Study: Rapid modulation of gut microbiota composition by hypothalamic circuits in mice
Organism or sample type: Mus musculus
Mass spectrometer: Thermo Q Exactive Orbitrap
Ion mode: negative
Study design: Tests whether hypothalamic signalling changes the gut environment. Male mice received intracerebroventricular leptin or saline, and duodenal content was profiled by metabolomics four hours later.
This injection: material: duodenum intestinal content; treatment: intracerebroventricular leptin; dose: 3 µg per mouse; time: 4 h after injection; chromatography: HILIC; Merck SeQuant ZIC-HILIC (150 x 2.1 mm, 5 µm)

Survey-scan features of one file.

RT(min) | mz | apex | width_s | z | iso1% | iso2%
23.47 | 91.0044 | 2.4e8 | 42 | - | - | -
23.64 | 91.0044 | 2.1e8 | 13 | - | - | -
23.85 | 243.8993 | 1.7e6 | 119 | - | - | -
23.90 | 91.0044 | 2.4e8 | 16 | 1 | 2 | -
23.95 | 91.0044 | 2.4e8 | 29 | 1 | 2 | -
23.95 | 80.9753 | 1.1e6 | 19 | - | - | -
24.17 | 89.0251 | 4.2e6 | 52 | - | - | -
24.22 | 61.9883 | 5.8e6 | 67 | - | - | -
24.82 | 91.0043 | 2.4e8 | 55 | 1 | 2 | -
25.08 | 93.0086 | 2.2e6 | 32 | - | - | -
25.35 | 91.0044 | 2.2e8 | 19 | - | - | -
25.35 | 159.8797 | 1.0e6 | 119 | - | - | -
25.40 | 89.0251 | 4.1e6 | 119 | - | - | -
25.40 | 93.0087 | 1.9e6 | 29 | - | - | -
25.46 | 61.9883 | 6.3e6 | 13 | - | - | -
25.51 | 92.0076 | 4.8e6 | 16 | - | - | -
25.56 | 80.9752 | 1.1e6 | 103 | - | - | -
25.67 | 61.9883 | 6.4e6 | 16 | - | - | -
25.83 | 91.0044 | 2.0e8 | 42 | - | - | -
25.83 | 185.8665 | 8.8e5 | 286 | - | - | -
25.99 | 189.8589 | 8.8e6 | 296 | - | - | -
25.99 | 214.8806 | 6.8e6 | 238 | - | - | -
25.99 | 216.8772 | 2.1e6 | 222 | 1 | 4 | -
25.99 | 241.8992 | 1.3e6 | 183 | - | - | -
26.36 | 128.0366 | 2.3e6 | 126 | - | - | -
26.36 | 164.8371 | 1.9e6 | 125 | - | - | -
26.42 | 187.8619 | 1.4e7 | 296 | - | - | -
26.47 | 91.0043 | 2.0e8 | 22 | - | - | -
26.47 | 191.8559 | 1.4e6 | 270 | - | - | -
26.58 | 61.9883 | 7.8e6 | 16 | - | - | -
26.63 | 160.8431 | 6.3e6 | 167 | - | - | -
26.63 | 164.8371 | 1.9e6 | 61 | - | - | -
26.63 | 159.8797 | 1.0e6 | 164 | - | - | -
26.74 | 129.9770 | 9.7e5 | 476 | - | - | -
26.79 | 92.0076 | 4.5e6 | 19 | - | - | -
26.96 | 91.0017 | 1.4e6 | 110 | - | - | -
27.06 | 91.0016 | 1.4e6 | 103 | - | - | -
27.12 | 89.0251 | 2.9e6 | 164 | - | - | -
27.33 | 146.9672 | 1.1e7 | 540 | - | - | -
27.44 | 160.8431 | 6.4e6 | 55 | - | - | -
27.60 | 91.0044 | 1.6e8 | 13 | - | - | -
27.71 | 91.0044 | 1.6e8 | 19 | 1 | 2 | -
27.87 | 61.9883 | 9.6e6 | 32 | - | - | -
28.03 | 164.8371 | 2.1e6 | 90 | - | - | -
28.08 | 61.9883 | 9.9e6 | 35 | - | - | -
28.19 | 68.9958 | 9.2e5 | 16 | - | - | -
28.24 | 160.8432 | 6.8e6 | 122 | 1 | 4 | 100
28.24 | 128.0366 | 1.6e6 | 87 | - | - | -
28.24 | 80.9753 | 9.7e5 | 42 | - | - | -
28.30 | 255.8221 | 1.1e6 | 115 | - | - | -
28.46 | 91.0044 | 1.5e8 | 48 | - | - | -
28.46 | 257.8192 | 1.0e6 | 138 | - | - | -
28.67 | 93.0086 | 1.4e6 | 77 | - | - | -
28.67 | 133.0155 | 1.3e6 | 83 | - | - | -
28.78 | 68.9958 | 9.3e5 | 29 | - | - | -
28.94 | 133.0155 | 1.4e6 | 29 | - | - | -
29.10 | 164.8376 | 1.4e6 | 22 | - | - | -
29.15 | 91.0044 | 1.2e8 | 22 | 1 | 0 | -
29.21 | 61.9883 | 1.0e7 | 16 | - | - | -
29.21 | 92.0077 | 2.8e6 | 22 | - | - | -
29.21 | 80.9753 | 1.1e6 | 58 | - | - | -
29.21 | 121.9454 | 9.7e5 | 203 | - | - | -
29.36 | 91.0044 | 1.1e8 | 35 | - | - | -
29.42 | 128.0366 | 9.6e5 | 19 | - | - | -
29.52 | 61.9883 | 1.0e7 | 32 | - | - | -
29.63 | 92.0077 | 2.3e6 | 36 | - | - | -
29.69 | 133.0155 | 1.4e6 | 35 | - | - | -
29.69 | 80.9753 | 1.2e6 | 29 | - | - | -
29.69 | 86.0001 | 1.2e6 | 106 | - | - | -
29.69 | 68.9958 | 9.9e5 | 13 | - | - | -
29.90 | 91.0044 | 8.9e7 | 39 | - | - | -
29.90 | 61.9883 | 9.4e6 | 97 | - | - | -
29.90 | 149.9956 | 4.8e6 | 154 | - | - | -
30.28 | 149.9957 | 5.2e6 | 16 | - | - | -
30.28 | 160.8431 | 2.1e6 | 107 | - | - | -
30.28 | 121.9454 | 9.6e5 | 68 | - | - | -
30.33 | 86.0001 | 1.3e6 | 42 | - | - | -
30.44 | 68.9958 | 1.1e6 | 23 | - | - | -
30.50 | 91.0044 | 8.3e7 | 33 | - | - | -
30.61 | 80.9753 | 1.2e6 | 36 | - | - | -
30.88 | 86.0001 | 1.4e6 | 62 | 1 | 2 | -
31.04 | 91.0044 | 8.2e7 | 23 | - | - | -
31.09 | 68.9958 | 1.0e6 | 19 | - | - | -
31.25 | 146.9672 | 7.0e6 | 39 | - | - | -
31.41 | 80.9753 | 1.1e6 | 13 | - | - | -
31.58 | 91.0044 | 8.2e7 | 45 | - | - | -
31.58 | 146.9672 | 7.6e6 | 19 | - | - | -
31.74 | 80.9752 | 1.2e6 | 23 | - | - | -
31.74 | 89.0251 | 1.1e6 | 58 | - | - | -
31.79 | 132.8691 | 9.4e5 | 23 | - | - | -
31.79 | 121.9454 | 8.4e5 | 32 | - | - | -
31.85 | 80.9753 | 1.2e6 | 13 | - | - | -
31.85 | 68.9958 | 1.0e6 | 35 | - | - | -
32.17 | 61.9883 | 9.4e6 | 26 | 1 | 0 | -
32.17 | 160.8431 | 1.7e6 | 29 | - | - | -
32.22 | 91.0044 | 8.0e7 | 29 | 1 | 0 | -
32.22 | 86.0001 | 1.5e6 | 23 | - | - | -
32.22 | 89.0251 | 1.1e6 | 26 | - | - | -
32.22 | 68.9958 | 1.0e6 | 16 | - | - | -
32.49 | 119.9482 | 2.3e6 | 26 | - | - | -
32.70 | 86.0001 | 1.4e6 | 26 | - | - | -
32.70 | 68.9958 | 1.1e6 | 32 | - | - | -
